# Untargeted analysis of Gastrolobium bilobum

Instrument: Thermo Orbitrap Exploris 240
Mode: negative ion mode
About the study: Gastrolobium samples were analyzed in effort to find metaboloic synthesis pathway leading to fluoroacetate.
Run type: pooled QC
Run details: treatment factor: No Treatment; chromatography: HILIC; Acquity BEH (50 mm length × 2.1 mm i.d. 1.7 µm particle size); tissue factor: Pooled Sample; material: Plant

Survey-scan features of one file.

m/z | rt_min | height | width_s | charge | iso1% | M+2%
293.0491 | 1.20 | 4.9e4 | 2 | - | - | -
127.0013 | 1.20 | 4.2e4 | 6 | - | - | -
360.0549 | 1.21 | 4.2e5 | 3 | 1 | 15 | -
272.0260 | 1.21 | 1.8e5 | 7 | - | - | -
359.1116 | 1.21 | 1.2e5 | 3 | - | - | -
420.0785 | 1.21 | 8.4e4 | 3 | - | - | -
345.9871 | 1.21 | 5.1e4 | 2 | - | - | -
391.9927 | 1.21 | 4.6e4 | 2 | - | - | -
386.9899 | 1.21 | 4.3e4 | 3 | - | - | -
394.1353 | 1.21 | 3.8e4 | 2 | - | - | -
164.0578 | 1.21 | 3.6e4 | 2 | - | - | -
363.9978 | 1.21 | 1.0e5 | 3 | 1 | 32 | -
336.0937 | 1.21 | 8.4e4 | 2 | - | - | -
453.1980 | 1.21 | 5.9e4 | 2 | - | - | -
401.1454 | 1.21 | 4.1e4 | 3 | - | - | -
362.8755 | 1.21 | 3.6e4 | 3 | - | - | -
88.0040 | 1.22 | 7.3e4 | 6 | - | - | -
214.8799 | 1.22 | 3.9e4 | 9 | - | - | -
189.0041 | 1.22 | 2.3e5 | 4 | - | - | -
323.0234 | 1.22 | 7.4e4 | 7 | - | - | -
505.1565 | 1.22 | 6.9e4 | 3 | - | - | -
252.0751 | 1.22 | 4.3e4 | 3 | - | - | -
438.1276 | 1.22 | 4.1e4 | 5 | - | - | -
436.0735 | 1.22 | 3.7e4 | 3 | - | - | -
288.9295 | 1.23 | 9.7e4 | 4 | - | - | -
280.0310 | 1.23 | 6.9e4 | 9 | 1 | 27 | -
364.1247 | 1.23 | 4.4e4 | 3 | - | - | -
335.0983 | 1.23 | 4.0e4 | 4 | - | - | -
340.0969 | 1.23 | 3.6e4 | 5 | - | - | -
150.8896 | 1.23 | 3.5e4 | 5 | - | - | -
68.0142 | 1.23 | 6.5e4 | 6 | - | - | -
465.1441 | 1.23 | 6.5e4 | 2 | - | - | -
59.0138 | 1.24 | 4.1e5 | 2 | - | - | -
362.1094 | 1.24 | 5.1e4 | 3 | - | - | -
381.0312 | 1.24 | 4.1e4 | 2 | - | - | -
188.9497 | 1.24 | 4.1e4 | 6 | - | - | -
202.0729 | 1.24 | 3.5e4 | 2 | - | - | -
293.0127 | 1.24 | 3.0e5 | 5 | 1 | 9 | -
210.0408 | 1.24 | 2.3e5 | 3 | - | - | -
161.0092 | 1.24 | 2.1e5 | 6 | - | - | -
427.1814 | 1.24 | 1.5e5 | 2 | 1 | 24 | -
444.1722 | 1.24 | 1.4e5 | 2 | - | - | -
281.0515 | 1.24 | 1.3e5 | 8 | - | - | -
250.0027 | 1.24 | 7.3e4 | 7 | - | - | -
115.0037 | 1.24 | 5.6e4 | 7 | - | - | -
417.1534 | 1.24 | 5.1e4 | 3 | - | - | -
180.9730 | 1.24 | 4.9e4 | 7 | - | - | -
136.8630 | 1.24 | 4.2e4 | 6 | - | - | -
242.0154 | 1.24 | 5.1e5 | 4 | 1 | 8 | -
224.0048 | 1.24 | 3.1e5 | 4 | - | - | -
214.9964 | 1.24 | 2.6e5 | 4 | - | - | -
208.9858 | 1.24 | 2.3e5 | 7 | - | - | -
205.9942 | 1.24 | 1.3e5 | 4 | - | - | -
491.2135 | 1.24 | 9.9e4 | 2 | 1 | 22 | -
275.0021 | 1.24 | 9.1e4 | 5 | - | - | -
216.9935 | 1.24 | 8.4e4 | 4 | - | - | -
201.9061 | 1.24 | 6.6e4 | 11 | - | - | -
102.9568 | 1.24 | 5.9e4 | 6 | - | - | -
327.0933 | 1.24 | 5.2e4 | 3 | - | - | -
248.9605 | 1.24 | 4.9e4 | 5 | - | - | -
490.1567 | 1.24 | 4.6e4 | 2 | - | - | -
196.9859 | 1.24 | 3.8e4 | 5 | - | - | -
379.0995 | 1.24 | 3.8e4 | 2 | - | - | -
304.0300 | 1.24 | 3.7e4 | 5 | - | - | -
383.0831 | 1.24 | 3.6e4 | 3 | - | - | -
146.9660 | 1.25 | 5.1e5 | 10 | - | - | -
450.1980 | 1.25 | 4.5e5 | 2 | 1 | 25 | -
353.1090 | 1.25 | 3.9e5 | 3 | 1 | 19 | -
370.0992 | 1.25 | 1.8e5 | 2 | 1 | 17 | -
128.9596 | 1.25 | 1.5e5 | 21 | - | - | -
129.9758 | 1.25 | 1.4e5 | 7 | - | - | -
427.1613 | 1.25 | 1.2e5 | 2 | - | - | -
343.0800 | 1.25 | 7.9e4 | 2 | - | - | -
299.9191 | 1.25 | 7.1e4 | 7 | - | - | -
170.8332 | 1.25 | 4.3e4 | 4 | - | - | -
341.1455 | 1.25 | 4.3e4 | 5 | - | - | -
321.0829 | 1.25 | 3.9e4 | 5 | - | - | -
421.0968 | 1.25 | 3.5e4 | 2 | - | - | -
402.0679 | 1.25 | 3.4e4 | 4 | - | - | -
144.0019 | 1.25 | 3.3e4 | 4 | - | - | -
461.1665 | 1.25 | 3.3e5 | 2 | 1 | 19 | -
290.9451 | 1.25 | 2.0e5 | 8 | - | - | -
423.1791 | 1.25 | 1.7e5 | 2 | 1 | 23 | 30
287.0903 | 1.25 | 1.2e5 | 2 | - | - | -
451.1377 | 1.25 | 1.1e5 | 2 | - | - | -
501.1954 | 1.25 | 7.1e4 | 2 | - | - | -
467.2135 | 1.25 | 6.3e4 | 2 | - | - | -
197.9632 | 1.25 | 5.5e4 | 6 | - | - | -
495.1475 | 1.25 | 5.4e4 | 2 | - | - | -
355.1248 | 1.25 | 4.6e4 | 2 | - | - | -
519.1721 | 1.25 | 4.0e4 | 1 | - | - | -
529.1537 | 1.25 | 3.6e4 | 1 | - | - | -
99.0087 | 1.26 | 5.1e5 | 10 | - | - | -
297.1192 | 1.26 | 4.8e5 | 2 | 1 | 16 | -
116.9285 | 1.26 | 4.6e5 | 9 | - | - | -
478.1568 | 1.26 | 3.3e5 | 2 | 1 | 20 | -
314.1093 | 1.26 | 1.9e5 | 2 | 1 | 20 | -
248.9219 | 1.26 | 1.7e5 | 11 | - | - | -
343.0095 | 1.26 | 6.3e4 | 4 | - | - | -
253.0313 | 1.26 | 4.2e4 | 8 | - | - | -
245.1295 | 1.26 | 3.7e5 | 2 | - | - | -
311.1349 | 1.26 | 1.3e5 | 3 | - | - | -
475.2172 | 1.26 | 6.2e4 | 1 | - | - | -
355.1584 | 1.26 | 5.5e4 | 5 | - | - | -
543.1693 | 1.26 | 4.6e4 | 1 | - | - | -
395.1197 | 1.26 | 4.0e4 | 1 | - | - | -
475.1821 | 1.27 | 4.5e5 | 2 | 1 | 24 | -
186.0561 | 1.27 | 4.3e5 | 2 | - | - | -
142.9986 | 1.27 | 4.2e5 | 5 | - | - | -
291.1350 | 1.27 | 2.4e5 | 2 | - | - | -
492.1723 | 1.27 | 2.4e5 | 2 | 1 | 24 | -
339.1295 | 1.27 | 1.3e5 | 2 | - | - | -
308.1252 | 1.27 | 8.3e4 | 1 | - | - | -
365.1065 | 1.27 | 6.4e4 | 2 | - | - | -
189.8582 | 1.27 | 4.7e4 | 4 | - | - | -
142.0664 | 1.27 | 4.6e4 | 4 | - | - | -
336.9990 | 1.27 | 4.5e4 | 8 | - | - | -
458.1879 | 1.27 | 4.3e4 | 2 | - | - | -
169.8340 | 1.27 | 3.7e4 | 5 | - | - | -
134.8946 | 1.27 | 4.3e5 | 10 | - | - | -
59.0138 | 1.27 | 3.0e5 | 5 | - | - | -
177.0629 | 1.27 | 1.2e5 | 2 | - | - | -
465.1539 | 1.27 | 1.1e5 | 2 | - | - | -
333.1455 | 1.27 | 7.6e4 | 2 | - | - | -
57.0346 | 1.27 | 6.1e4 | 3 | - | - | -
224.0839 | 1.27 | 5.2e4 | 2 | - | - | -
360.0937 | 1.27 | 4.4e4 | 2 | - | - | -
467.1506 | 1.27 | 4.3e4 | 2 | - | - | -
213.0016 | 1.27 | 4.0e4 | 2 | - | - | -
235.0824 | 1.27 | 3.8e4 | 2 | - | - | -
171.9863 | 1.28 | 2.9e5 | 3 | - | - | -
154.9962 | 1.28 | 2.4e5 | 3 | - | - | -
136.8916 | 1.28 | 1.6e5 | 10 | - | - | -
517.1924 | 1.28 | 1.2e5 | 2 | - | - | -
132.8679 | 1.28 | 1.0e5 | 7 | - | - | -
134.8654 | 1.28 | 9.8e4 | 4 | - | - | -
231.0146 | 1.28 | 7.7e4 | 2 | - | - | -
249.0253 | 1.28 | 7.4e4 | 2 | - | - | -
187.8610 | 1.28 | 6.9e4 | 2 | - | - | -
222.9837 | 1.28 | 6.4e4 | 2 | - | - | -
170.9701 | 1.28 | 6.3e4 | 2 | - | - | -
160.8422 | 1.28 | 4.6e4 | 3 | - | - | -
137.8918 | 1.28 | 4.5e4 | 2 | - | - | -
162.8391 | 1.28 | 4.5e4 | 4 | - | - | -
225.0435 | 1.28 | 4.2e4 | 3 | - | - | -
278.0517 | 1.28 | 3.8e4 | 2 | - | - | -
118.0227 | 1.28 | 3.8e4 | 5 | - | - | -
163.0612 | 1.28 | 3.6e4 | 9 | - | - | -
188.9326 | 1.28 | 3.5e4 | 3 | - | - | -
212.9110 | 1.28 | 3.4e4 | 5 | - | - | -
157.9009 | 1.28 | 3.3e4 | 2 | - | - | -
466.1933 | 1.28 | 3.3e4 | 2 | - | - | -
259.9629 | 1.28 | 1.3e5 | 2 | - | - | -
168.0666 | 1.28 | 1.3e5 | 3 | - | - | -
112.9877 | 1.28 | 1.3e5 | 5 | - | - | -
212.9801 | 1.28 | 1.1e5 | 3 | - | - | -
187.9338 | 1.28 | 9.6e4 | 2 | - | - | -
202.0180 | 1.28 | 8.6e4 | 2 | - | - | -
297.0464 | 1.28 | 8.6e4 | 2 | - | - | -
144.9674 | 1.28 | 7.7e4 | 2 | - | - | -
187.9603 | 1.28 | 7.3e4 | 2 | - | - | -
184.9396 | 1.28 | 6.0e4 | 3 | - | - | -
353.1455 | 1.28 | 5.7e4 | 2 | - | - | -
165.0226 | 1.28 | 5.3e4 | 7 | - | - | -
203.9368 | 1.28 | 4.8e4 | 3 | - | - | -
219.0735 | 1.28 | 4.7e4 | 1 | - | - | -
158.9755 | 1.28 | 3.8e4 | 3 | - | - | -
197.0067 | 1.29 | 3.7e5 | 2 | 1 | 11 | -
142.9442 | 1.29 | 2.2e5 | 2 | - | - | -
210.9829 | 1.29 | 1.0e5 | 5 | - | - | -
265.0831 | 1.29 | 6.6e4 | 2 | - | - | -
492.1364 | 1.29 | 6.1e4 | 2 | - | - | -
273.9422 | 1.29 | 5.7e4 | 6 | - | - | -
341.0853 | 1.29 | 5.3e4 | 3 | - | - | -
152.0352 | 1.29 | 4.2e4 | 7 | - | - | -
464.1409 | 1.29 | 4.2e5 | 2 | - | - | -
489.1614 | 1.29 | 2.7e5 | 2 | 1 | 23 | -
227.9367 | 1.29 | 2.3e5 | 3 | - | - | -
239.0422 | 1.29 | 9.5e4 | 2 | - | - | -
391.1151 | 1.29 | 8.7e4 | 2 | - | - | -
337.9597 | 1.29 | 6.7e4 | 2 | - | - | -
237.0082 | 1.29 | 6.0e4 | 6 | - | - | -
276.9980 | 1.29 | 5.7e4 | 1 | - | - | -
257.0525 | 1.29 | 4.1e4 | 2 | - | - | -
288.0053 | 1.29 | 4.1e4 | 4 | - | - | -
437.1220 | 1.29 | 2.9e5 | 2 | 1 | 21 | 27
255.0371 | 1.29 | 2.5e5 | 2 | - | - | -
266.9464 | 1.29 | 1.6e5 | 2 | - | - | -
315.0160 | 1.29 | 1.2e5 | 2 | - | - | -
253.0930 | 1.29 | 8.7e4 | 2 | - | - | -
119.9470 | 1.29 | 8.3e4 | 7 | - | - | -
88.0040 | 1.29 | 6.7e4 | 5 | - | - | -
299.0997 | 1.29 | 6.2e4 | 2 | - | - | -
265.0191 | 1.30 | 5.3e5 | 3 | 1 | 8 | -
271.0047 | 1.30 | 1.3e5 | 3 | - | - | -
171.9469 | 1.30 | 1.2e5 | 7 | - | - | -
325.0422 | 1.30 | 8.9e4 | 2 | - | - | -
296.9568 | 1.30 | 8.2e4 | 3 | - | - | -
135.8948 | 1.30 | 6.8e4 | 10 | - | - | -
453.1980 | 1.30 | 6.3e4 | 2 | - | - | -
